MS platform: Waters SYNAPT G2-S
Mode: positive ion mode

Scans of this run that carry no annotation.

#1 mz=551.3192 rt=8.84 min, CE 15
551.3162;100%,
246.9763;34%,
231.0280;28%,
134.9623;23%,
184.8895;20%,
368.3226;16%,
457.8199;15%,
376.2042;14%,
471.1770;14%,
192.7709;13%,
418.7865;13%,
353.2877;13%,
406.9519;13%,
236.8363;12%,
471.2555;12%,
537.1049;12%,
507.2183;12%,
520.9099;12%,
175.0337;11%,
360.7768;10%,
506.0274;9%,
137.0604;9%,
374.4059;9%,
433.7349;9%,
334.0424;8%,
354.3403;8%,
366.0185;8%,
373.8385;8%

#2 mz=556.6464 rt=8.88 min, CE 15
158.9659;100%,
313.3021;43%,
277.7495;38%,
351.2165;29%,
425.2923;29%,
354.9002;27%,
275.1447;24%,
312.0119;24%,
159.0048;23%,
233.1144;22%,
397.2104;21%,
311.3017;21%,
318.8123;20%,
493.2048;19%,
297.1052;18%,
301.1444;18%,
340.7998;18%,
417.9377;18%,
499.2371;18%,
210.9408;18%,
311.2945;18%,
213.2628;17%,
396.0416;17%,
119.0825;16%,
200.8691;16%,
275.2117;15%,
299.1207;15%,
358.8144;15%

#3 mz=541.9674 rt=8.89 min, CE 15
342.2230;100%,
193.8073;36%,
339.2883;32%,
268.8554;31%,
183.0620;28%,
365.9616;22%,
524.4371;22%,
283.2681;21%,
385.7582;21%,
187.1234;19%,
318.7692;18%,
438.7839;18%,
163.1127;17%,
134.0980;16%,
268.8409;16%,
387.7701;16%,
403.0932;16%,
355.8437;16%,
485.2662;16%,
163.0734;14%,
486.2740;14%,
272.8461;13%,
329.2157;13%,
421.2071;13%,
122.0688;13%,
251.9292;12%,
298.8561;12%,
151.8169;12%

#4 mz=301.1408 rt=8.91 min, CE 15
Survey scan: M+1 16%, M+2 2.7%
271.1570;100%,
284.6892;71%,
266.9034;60%,
106.1348;56%,
131.0535;51%,
271.1138;49%,
127.0544;47%,
167.9261;47%,
143.0326;46%,
170.0788;41%,
185.0369;40%,
244.9261;40%,
144.8734;38%,
163.9846;38%,
273.1330;37%,
149.0018;36%,
204.1619;33%,
282.6856;33%,
236.9371;31%,
269.3104;31%,
135.1157;29%,
157.8822;29%,
180.2111;29%,
194.1790;29%,
265.0127;29%,
290.1935;29%,
179.9408;28%,
200.0229;28%

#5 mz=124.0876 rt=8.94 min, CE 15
107.0602;100%,
124.0870;35%

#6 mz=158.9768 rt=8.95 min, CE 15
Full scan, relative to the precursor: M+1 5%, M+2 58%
100.0780;100%,
131.9678;79%

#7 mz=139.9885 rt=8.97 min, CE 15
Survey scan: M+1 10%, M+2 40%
112.9986;100%,
133.8434;87%,
131.1325;85%,
100.9545;76%,
117.9035;62%,
135.0077;59%,
137.1276;56%,
104.9992;54%,
122.9344;49%,
131.8988;49%,
125.1675;44%,
108.8994;41%,
117.0630;41%,
128.0217;41%,
108.9225;38%,
128.1397;38%,
111.9157;36%

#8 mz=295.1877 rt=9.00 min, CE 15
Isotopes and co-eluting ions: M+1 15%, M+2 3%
100.1152;100%,
213.1130;92%,
192.8695;65%,
219.8315;62%,
174.0827;60%,
237.1158;56%,
127.0543;54%,
238.0954;52%,
142.0537;48%,
166.9113;48%,
172.8675;44%,
132.0784;31%,
160.0898;31%,
251.1400;31%,
107.0870;29%,
233.1160;29%,
280.0898;29%

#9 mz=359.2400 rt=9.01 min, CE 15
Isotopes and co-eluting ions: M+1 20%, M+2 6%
359.2409;100%,
241.1747;10%,
302.2415;9%,
187.9165;9%,
161.0202;9%,
151.8920;8%,
214.1142;8%,
164.9291;8%,
327.1614;8%,
116.9593;8%,
128.0475;7%,
268.2976;7%,
138.1145;7%,
135.9824;6%,
206.8759;6%,
240.2706;6%,
164.0251;6%,
231.1881;6%

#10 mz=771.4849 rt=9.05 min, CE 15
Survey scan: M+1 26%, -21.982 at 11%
771.4865;100%,
681.3115;2%,
684.9122;2%,
686.3869;2%,
685.3763;2%,
745.9852;2%,
310.6839;1%,
456.8199;1%,
590.6680;1%,
524.0323;1%,
495.9138;1%,
652.8782;1%,
646.1577;1%,
442.4403;1%,
750.3396;1%,
329.8500;1%,
525.7144;1%,
718.5521;1%,
736.4234;1%,
468.9770;1%,
473.3319;1%,
557.1454;1%,
640.6793;1%,
599.3616;1%,
559.7422;1%,
563.2943;1%,
287.1495;1%,
608.1069;1%

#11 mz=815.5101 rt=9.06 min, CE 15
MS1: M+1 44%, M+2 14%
815.5091;100%,
585.6794;5%,
237.9781;4%,
634.8348;4%,
630.1761;4%,
403.7557;4%,
333.3102;3%,
597.3225;3%,
546.1329;3%,
283.8091;3%,
414.8598;3%,
449.3721;3%,
519.7179;3%,
655.8599;3%,
641.9528;3%,
475.5479;3%,
505.9103;3%,
761.0809;3%,
311.7131;3%,
439.7041;3%,
511.6865;3%,
576.9851;3%,
811.4855;3%,
813.5908;3%,
291.1041;2%,
572.0577;2%,
633.7672;2%,
412.8189;2%

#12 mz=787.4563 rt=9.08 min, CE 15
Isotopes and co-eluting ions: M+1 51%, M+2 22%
787.4578;100%,
564.7505;15%,
743.1168;14%,
488.1503;13%,
608.7688;9%,
115.1217;8%,
752.8103;8%,
683.3989;8%,
501.3541;7%,
567.0089;7%,
269.1095;7%,
368.7135;7%,
409.8935;7%,
489.1666;7%,
499.9539;7%,
620.4957;7%,
200.8663;6%,
628.6749;6%,
581.8797;6%,
769.2154;6%,
449.7609;6%,
572.3715;6%,
664.1307;6%,
633.5845;6%,
741.5984;6%,
371.1660;5%,
719.0898;5%,
741.0690;5%

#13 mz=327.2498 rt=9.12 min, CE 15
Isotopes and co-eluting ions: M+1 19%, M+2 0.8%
327.2522;100%,
283.9558;15%,
251.1396;13%,
208.1813;12%,
215.9485;12%,
134.8946;11%,
117.9603;11%,
256.1473;9%,
212.7723;9%,
297.0924;8%,
186.7813;7%,
209.0025;7%,
136.0623;7%,
323.6853;7%,
245.8804;6%,
153.9846;6%,
213.1437;6%,
269.2599;6%,
143.9725;6%,
147.0910;6%,
219.0119;6%,
249.0898;6%,
269.2032;6%,
187.1086;5%,
311.2140;5%,
181.8722;5%,
245.2163;5%,
229.1074;4%

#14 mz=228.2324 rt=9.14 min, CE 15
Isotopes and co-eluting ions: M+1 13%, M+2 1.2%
128.0490;100%,
228.2349;52%,
132.0686;32%,
214.1341;32%,
109.0419;31%,
160.0841;30%,
215.1290;30%,
189.1107;25%,
142.1417;24%,
100.9556;22%

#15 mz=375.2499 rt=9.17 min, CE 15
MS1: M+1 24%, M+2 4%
375.2499;100%,
249.1079;6%,
356.1012;5%,
300.0493;5%,
192.1737;4%,
370.0283;4%,
274.0263;4%,
365.1243;4%,
171.1714;4%,
330.2179;4%,
214.1540;4%,
269.7444;4%,
308.3387;4%,
317.3541;4%,
172.1295;3%,
216.0243;3%,
301.1426;3%,
170.7997;3%,
225.1128;3%,
331.0795;3%,
349.1848;3%,
270.8792;3%,
320.3242;3%,
335.7927;3%,
349.2347;3%,
363.1176;3%,
109.9239;3%,
240.9608;3%

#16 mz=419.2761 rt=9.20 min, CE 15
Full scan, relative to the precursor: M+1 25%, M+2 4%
419.2732;100%,
405.2888;16%,
277.0547;12%,
229.0808;11%,
355.1550;11%,
267.1232;9%,
192.1010;9%,
321.9274;9%,
352.1383;9%,
126.9680;8%,
155.0678;7%,
184.8878;7%,
237.1490;7%,
323.1541;7%,
216.8371;7%,
297.8220;7%,
221.0497;7%,
294.1400;6%,
381.2020;6%,
293.1405;6%,
405.3157;6%

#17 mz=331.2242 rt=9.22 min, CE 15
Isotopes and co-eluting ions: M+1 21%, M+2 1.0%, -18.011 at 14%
331.2273;100%,
240.2688;65%,
208.1126;63%,
178.1145;51%,
199.9864;48%,
272.9339;48%,
142.9637;46%,
259.8190;40%,
241.1432;38%,
144.0775;32%,
146.9373;30%,
212.2346;30%,
213.1330;30%,
284.1496;29%,
101.0620;27%,
284.1597;25%,
174.1263;24%

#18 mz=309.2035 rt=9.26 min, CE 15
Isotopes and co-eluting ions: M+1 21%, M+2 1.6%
187.0774;100%,
226.0576;73%,
159.8333;67%,
225.1351;62%,
146.1071;53%,
115.0553;51%,
166.1351;51%,
185.8897;51%,
121.0657;49%,
180.0992;47%,
104.9821;44%,
302.7012;44%,
233.8689;44%,
228.1317;42%,
142.9398;40%,
236.1674;40%,
183.0825;38%,
309.2022;38%,
181.9164;36%,
118.9021;33%,
205.1014;31%,
252.1127;31%

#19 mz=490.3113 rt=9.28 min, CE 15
286.7347;100%,
318.0940;95%,
179.0069;92%,
181.9723;80%,
357.1479;80%,
422.2572;74%,
122.0639;72%,
307.1511;67%,
115.0540;64%,
135.0984;64%,
376.3102;62%,
432.7652;59%,
473.4308;59%,
216.8367;54%,
218.8320;51%,
353.0003;51%,
289.1396;49%,
350.8481;49%,
352.7299;49%,
158.0279;46%,
223.0620;46%,
313.1245;46%,
128.1070;41%,
251.1957;41%,
425.7947;41%,
444.7760;41%,
453.2786;41%,
160.0361;38%

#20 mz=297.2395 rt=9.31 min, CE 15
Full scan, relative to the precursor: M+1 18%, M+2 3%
297.2393;100%,
246.1182;51%,
252.2464;50%,
292.3206;41%,
205.7659;34%,
262.7475;34%,
203.0392;29%,
104.0900;27%,
219.7957;25%,
286.8083;25%,
280.3149;24%,
123.1020;24%,
108.1142;23%,
106.8440;22%,
263.7654;21%,
173.8825;20%,
261.0712;20%,
276.8765;20%,
115.1000;19%,
244.0987;19%,
293.3446;19%,
208.2165;19%,
189.0808;18%,
215.8926;18%,
227.1430;18%,
261.0853;18%,
213.1525;17%,
225.7791;17%

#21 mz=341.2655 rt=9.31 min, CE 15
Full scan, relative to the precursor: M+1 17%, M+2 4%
341.2637;100%,
301.0689;9%,
280.2705;8%,
150.1119;7%,
133.0921;7%,
311.0262;7%,
329.1983;5%,
209.0044;5%,
270.1681;5%,
218.1268;5%,
263.1115;5%,
285.1673;5%,
123.1153;4%,
115.9742;4%,
214.8793;4%,
231.0289;4%,
238.0430;4%,
277.7486;4%,
141.0663;4%,
317.1124;4%,
146.9165;4%,
158.0681;3%,
170.0717;3%,
202.8836;3%,
116.1338;3%,
173.0794;3%,
217.1290;3%

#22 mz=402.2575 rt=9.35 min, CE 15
283.2642;100%,
121.1015;39%,
268.0348;37%,
345.2309;31%,
247.0802;30%,
202.8649;24%,
133.1009;23%,
283.2552;23%,
187.0726;22%,
283.2770;22%,
360.9987;22%,
240.0260;21%,
343.1310;20%,
356.1625;18%,
190.1582;17%,
325.2753;17%,
180.1138;16%,
309.1266;15%,
157.0667;14%,
190.8455;14%,
200.8652;13%,
341.1382;13%

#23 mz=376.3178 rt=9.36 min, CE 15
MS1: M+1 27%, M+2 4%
218.1341;100%,
125.0724;71%,
318.2183;60%,
256.2363;51%,
220.0941;47%,
135.1185;42%,
185.0662;42%,
275.1046;40%,
225.1445;33%,
231.1922;33%,
264.2276;33%,
333.2596;33%

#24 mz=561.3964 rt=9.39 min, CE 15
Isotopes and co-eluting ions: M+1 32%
561.3959;100%,
509.2129;1%,
343.1696;1%,
190.8214;1%,
311.7954;1%,
389.2142;1%,
485.2355;1%,
485.2698;1%,
484.6520;1%,
487.4415;1%,
345.2863;1%,
379.0333;1%,
268.0607;1%,
383.1042;1%,
481.4783;1%,
550.1422;1%,
282.7165;1%,
283.3360;1%,
559.8743;1%,
158.1964;1%,
365.2990;1%,
506.0341;1%,
514.8701;1%,
524.2913;1%

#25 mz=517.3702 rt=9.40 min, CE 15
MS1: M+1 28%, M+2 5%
517.3699;100%

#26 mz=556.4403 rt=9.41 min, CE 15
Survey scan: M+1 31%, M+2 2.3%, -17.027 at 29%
230.0311;100%,
216.8423;69%,
267.0592;62%,
304.1935;46%,
271.1604;43%,
329.0782;39%,
367.2251;39%,
377.2180;39%,
515.3324;39%,
128.9533;36%,
392.4504;32%,
360.8078;29%,
150.9089;27%,
354.0481;27%,
372.8376;27%,
539.0283;27%,
540.4227;27%,
300.2857;26%,
197.9855;25%,
218.8376;24%,
486.4509;24%,
489.1358;24%,
495.3899;24%,
162.0511;23%,
226.9519;23%,
313.1211;23%,
499.1622;23%,
112.8950;21%

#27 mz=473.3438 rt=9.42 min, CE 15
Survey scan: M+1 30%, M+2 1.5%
473.3428;100%,
470.8712;1%,
359.1432;1%,
387.9390;1%,
202.8645;1%,
200.8663;1%,
184.8941;1%,
437.2922;1%,
458.2302;1%,
463.9991;1%,
133.0530;1%,
252.8769;1%,
397.1011;1%,
213.9541;1%,
126.9818;1%,
216.9930;1%,
344.3528;1%,
344.8179;1%,
335.1758;1%,
409.2298;1%,
244.8942;1%,
414.7563;1%,
387.3201;1%,
407.2076;1%,
427.3300;1%,
432.1886;1%

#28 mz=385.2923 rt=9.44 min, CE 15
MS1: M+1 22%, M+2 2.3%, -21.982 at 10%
385.2924;100%,
265.0725;8%,
376.7378;8%,
209.8394;7%,
339.0815;7%,
168.1873;6%,
257.0461;6%,
357.1225;6%,
340.9084;6%,
159.8796;6%,
248.8749;6%,
308.1745;6%,
322.6996;5%,
200.0476;5%,
339.3054;5%,
124.0861;5%,
256.2642;5%,
299.0618;5%,
310.2824;5%,
357.0027;5%,
234.0531;5%,
249.1855;5%,
282.8638;5%,
369.6928;5%,
208.2167;5%,
295.9226;5%,
297.0036;5%,
328.2579;5%

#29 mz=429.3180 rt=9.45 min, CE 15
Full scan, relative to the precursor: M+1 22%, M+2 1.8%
429.3152;100%,
311.2965;30%,
311.2862;8%,
312.2981;8%,
318.7572;6%,
168.9905;5%,
312.3043;4%,
400.9969;4%,
204.1747;4%,
388.6625;4%,
186.8885;4%,
129.0735;4%,
201.7654;3%,
271.7530;3%,
322.2080;3%,
104.9056;3%,
104.9905;3%,
121.0152;3%,
313.3062;3%,
350.2657;3%,
260.2737;3%,
304.2260;3%,
345.1319;2%,
325.2122;2%,
355.1264;2%,
171.1255;2%,
423.4499;2%,
128.9570;2%

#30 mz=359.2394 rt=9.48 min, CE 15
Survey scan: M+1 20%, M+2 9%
359.2421;100%,
268.2993;6%,
194.0901;6%,
329.1689;5%,
305.1596;5%,
340.0522;5%,
260.0029;5%,
194.0993;4%,
243.1333;4%,
260.1214;3%,
109.0668;3%,
211.0710;3%,
268.9543;3%,
216.1174;3%,
253.0404;3%,
341.3597;2%,
119.0770;2%,
210.1023;2%,
215.0820;2%,
269.1361;2%,
307.8275;2%

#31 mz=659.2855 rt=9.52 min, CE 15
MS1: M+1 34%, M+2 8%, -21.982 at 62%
659.2887;100%,
344.7178;23%,
354.0195;19%,
467.1755;18%,
623.3881;18%,
339.8296;17%,
348.3909;17%,
243.8103;17%,
466.1113;16%,
520.1401;16%,
628.4222;15%,
546.7448;15%,
142.0129;14%,
231.0899;14%,
424.6658;14%,
581.1405;13%,
536.5913;13%,
137.9029;13%,
158.9678;13%,
570.7008;13%,
314.8478;12%,
448.8344;12%,
650.3780;12%,
200.1670;12%,
387.0874;12%,
153.1942;12%,
329.3883;12%,
184.8866;12%

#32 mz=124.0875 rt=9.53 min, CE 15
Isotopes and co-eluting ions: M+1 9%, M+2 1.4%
124.0879;100%,
100.3668;19%,
100.3953;16%

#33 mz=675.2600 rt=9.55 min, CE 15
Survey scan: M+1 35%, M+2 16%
562.9518;100%,
383.2253;91%,
268.8520;90%,
240.2295;83%,
458.7126;79%,
470.3519;75%,
258.0395;72%,
459.4659;70%,
300.9783;66%,
328.8445;66%,
483.1753;62%,
638.3975;62%,
240.0119;60%,
478.6625;60%,
412.1623;57%,
485.3421;55%,
455.1267;53%,
354.8260;51%,
621.3948;51%,
522.1519;49%,
666.2766;49%,
153.8963;45%,
174.9793;45%,
300.8258;45%,
430.8199;45%,
426.8301;43%,
607.6238;43%,
216.9489;42%

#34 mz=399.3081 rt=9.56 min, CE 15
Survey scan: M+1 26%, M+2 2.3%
399.3039;100%,
399.3135;32%,
283.2673;18%,
224.1005;13%,
348.8367;9%,
111.0112;8%,
380.1954;8%,
357.2357;6%,
269.2278;5%,
342.1985;4%,
142.9365;4%,
311.7301;4%,
175.1472;4%,
349.3761;4%,
385.3005;4%,
196.8680;4%,
283.2556;4%,
164.0702;4%,
168.8972;4%,
195.9942;3%,
262.3016;3%,
269.0211;3%,
358.1463;3%,
186.9128;3%,
321.2066;3%

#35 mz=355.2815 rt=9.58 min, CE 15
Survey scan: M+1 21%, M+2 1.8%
355.2815;100%,
340.3546;4%,
279.0151;4%,
138.8967;2%,
135.1131;2%,
350.1353;2%,
158.9501;2%,
170.1539;2%,
334.4144;2%,
243.7514;2%,
217.7596;2%,
272.2390;2%,
329.7241;2%,
237.2677;2%,
335.0982;2%,
135.0858;2%,
146.1260;2%,
182.9259;2%,
304.8881;2%,
329.3451;2%,
137.0955;2%,
149.9076;2%,
307.2316;2%,
167.7930;2%,
225.1622;2%,
253.7318;2%,
255.2017;2%,
311.6793;2%

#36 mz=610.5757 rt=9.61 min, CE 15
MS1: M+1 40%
283.2606;100%,
610.5693;41%,
283.2710;32%,
194.9580;18%,
490.0646;18%,
222.0889;16%,
266.9995;15%,
314.0083;14%,
413.0426;14%,
311.2910;12%,
518.1689;12%,
518.5303;12%,
281.0558;11%,
555.3572;11%,
234.9733;11%,
349.2164;11%,
569.7757;11%,
122.9267;10%,
162.0162;9%,
363.7589;9%,
571.8519;9%,
275.1588;8%,
323.1240;8%,
200.8585;8%,
311.2974;8%,
209.0280;8%,
217.0831;7%,
312.8861;7%

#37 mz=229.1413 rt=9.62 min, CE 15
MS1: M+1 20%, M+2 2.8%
158.0876;100%,
189.1148;97%,
115.0563;82%,
229.1378;79%,
132.0820;76%,
158.0940;75%,
229.1440;69%,
186.1246;68%,
188.0934;60%,
124.0885;53%,
117.0691;49%,
114.0552;47%,
144.0722;45%,
157.0853;41%,
189.1227;35%,
132.0702;35%,
149.0925;35%,
161.1080;31%,
185.1074;31%

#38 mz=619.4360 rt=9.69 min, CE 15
276.8403;100%,
416.7340;96%,
258.9024;85%,
458.7092;83%,
480.3356;79%,
263.0893;65%,
200.8630;63%,
158.0311;60%,
216.9194;58%,
350.8607;58%,
165.0133;54%,
438.7911;54%,
273.1878;52%,
198.8615;48%,
536.3024;48%,
383.9974;44%,
289.1288;42%,
557.4262;42%,
595.0587;42%,
213.1110;40%,
394.7122;40%,
397.2317;40%,
102.9374;38%,
145.0247;38%,
209.0058;38%,
417.8764;38%,
173.0477;35%,
232.8134;35%

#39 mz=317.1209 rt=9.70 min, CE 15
317.1245;100%,
219.1962;46%,
115.0544;46%,
179.0334;37%,
152.0729;32%,
159.0930;27%,
278.0331;23%,
259.0835;22%,
151.1242;20%,
246.1068;18%,
161.0952;16%,
249.1597;14%,
257.0960;14%,
278.1600;14%,
244.1753;13%,
277.0567;12%

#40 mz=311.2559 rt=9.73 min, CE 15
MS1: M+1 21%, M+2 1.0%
144.8144;100%,
257.1592;100%,
297.1996;100%,
143.0901;94%,
232.1111;88%,
274.0624;84%,
238.0858;81%,
171.0130;74%,
275.2390;69%,
294.7687;69%,
149.0596;66%,
222.2295;66%,
104.0504;59%,
282.1118;59%,
146.0965;56%,
284.2124;56%,
149.1718;50%,
284.1253;47%

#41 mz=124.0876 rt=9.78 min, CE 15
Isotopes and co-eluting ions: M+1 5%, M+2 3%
124.0887;100%,
107.0904;16%,
115.0167;15%,
121.9191;13%,
100.0028;12%,
109.0638;12%,
102.9743;10%,
103.9386;10%,
114.1044;10%,
105.0981;10%,
114.1415;10%,
116.1590;10%,
112.0823;9%,
122.1074;9%,
102.1424;9%,
102.0941;8%,
111.0899;7%

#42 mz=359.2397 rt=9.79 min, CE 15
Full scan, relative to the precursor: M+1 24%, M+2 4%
359.2406;100%,
258.1259;7%,
147.0899;6%,
218.1947;6%,
283.9657;5%,
119.0834;5%,
284.0761;5%,
326.2419;4%,
273.1797;4%,
229.9811;4%,
185.1179;3%,
223.9311;3%,
152.0663;3%,
173.0311;3%,
291.7672;3%,
259.2045;3%,
225.0959;3%,
123.0923;3%,
303.2163;2%,
356.7208;2%

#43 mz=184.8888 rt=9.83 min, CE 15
116.9986;100%,
100.0751;65%,
159.0952;49%,
122.0949;39%,
158.0898;37%,
130.0701;33%

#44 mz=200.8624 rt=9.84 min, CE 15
123.0002;100%,
149.1058;89%,
107.0620;84%,
162.1008;79%,
158.9803;61%,
159.9787;61%,
162.1120;61%,
187.1082;61%,
162.9759;55%,
124.0082;54%,
103.0287;53%,
164.0685;53%,
124.9958;50%,
118.0491;45%,
146.0701;45%,
177.0691;42%,
109.0396;39%,
115.9656;39%

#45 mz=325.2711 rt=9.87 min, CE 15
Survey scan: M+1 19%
325.2747;100%,
258.0957;21%,
162.9841;20%,
259.0236;18%,
184.0902;16%,
128.0639;15%,
265.1579;15%,
223.1850;13%,
158.0967;12%,
200.0637;12%,
229.1266;12%,
289.2450;12%,
163.9510;12%,
288.7809;12%,
309.1248;12%,
202.8951;11%,
229.9809;11%,
266.8721;11%,
184.0711;11%,
209.1347;11%,
312.1508;11%,
217.8939;10%,
222.2560;10%,
310.6888;10%,
149.1913;9%,
173.0932;9%,
186.2211;9%,
189.9760;9%

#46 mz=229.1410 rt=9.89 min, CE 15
148.0860;100%,
143.0874;71%,
159.1012;65%,
190.0487;62%,
132.0818;60%,
172.1036;60%,
105.0579;58%,
163.0175;56%,
121.0798;54%,
173.1058;54%,
142.0875;52%,
163.1007;50%,
171.0959;48%,
144.0800;47%,
211.0606;40%,
213.0867;35%,
157.0487;35%,
190.1004;33%,
144.0852;32%

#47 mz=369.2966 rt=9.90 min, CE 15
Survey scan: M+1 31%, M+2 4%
369.2966;100%,
286.1934;14%,
240.1194;11%,
185.1169;10%,
240.8387;10%,
285.0780;10%,
339.7168;9%,
271.8193;9%,
325.2083;9%,
310.3058;9%,
233.1277;8%,
301.2205;8%,
328.2012;8%,
326.1599;7%,
329.1259;6%,
181.0678;6%,
338.9464;6%,
232.8129;5%,
236.9157;5%,
277.2148;5%

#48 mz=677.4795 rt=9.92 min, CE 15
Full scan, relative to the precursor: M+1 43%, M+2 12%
677.4793;100%,
271.7294;5%,
275.7682;4%,
210.2561;3%,
371.0316;3%,
182.8939;3%,
136.9628;3%,
467.1932;3%,
355.0112;3%,
576.2568;3%,
487.6766;3%,
239.9622;3%,
343.6639;3%,
464.0088;3%,
470.6751;3%,
324.9048;2%,
393.2315;2%,
480.4027;2%,
170.9081;2%,
572.4537;2%,
653.3408;2%,
200.8617;2%,
244.8233;2%,
592.7908;2%,
500.0308;2%,
638.5174;2%,
455.0558;2%,
515.1337;2%

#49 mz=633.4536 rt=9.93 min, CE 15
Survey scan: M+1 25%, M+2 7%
633.4536;100%,
347.0144;2%,
284.8330;1%,
511.4842;1%,
596.5107;1%,
455.2050;1%,
198.1280;1%,
627.2104;1%,
561.1268;1%,
168.0744;1%,
313.1574;1%,
490.3063;1%,
611.3342;1%,
620.2963;1%,
349.7150;1%,
271.0683;1%,
571.8539;1%,
622.5437;1%,
293.8109;1%,
301.1178;1%,
577.7276;1%,
232.8962;1%,
577.3337;1%,
200.8622;1%,
482.4703;1%,
485.1899;1%,
498.3105;1%,
598.8108;1%

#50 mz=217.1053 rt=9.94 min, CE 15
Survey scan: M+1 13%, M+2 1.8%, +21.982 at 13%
179.1161;100%,
143.0726;98%,
174.1166;89%,
173.1098;83%,
161.1030;70%,
119.0605;61%,
120.0794;61%,
122.9339;46%,
136.0207;46%,
201.1439;46%,
202.1331;46%,
144.0780;43%,
161.0834;43%,
149.9916;41%,
115.0541;39%,
136.0836;39%,
177.0998;34%,
149.1226;33%,
166.0677;33%,
173.0824;33%,
134.0988;30%

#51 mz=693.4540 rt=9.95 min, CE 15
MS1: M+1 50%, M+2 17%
311.2918;100%,
420.8508;52%,
274.8407;42%,
693.4534;41%,
609.2649;35%,
366.9573;34%,
579.7730;30%,
332.7678;29%,
608.2254;29%,
284.8206;28%,
304.7925;27%,
311.8419;26%,
226.9490;24%,
494.8075;24%,
638.2946;24%,
184.8873;23%,
311.3022;23%,
336.8388;23%,
579.3302;22%,
375.8198;21%,
384.7759;21%,
404.8233;21%,
289.0513;19%,
612.5994;19%,
217.8334;18%,
474.9083;18%,
666.2948;17%,
256.1615;15%
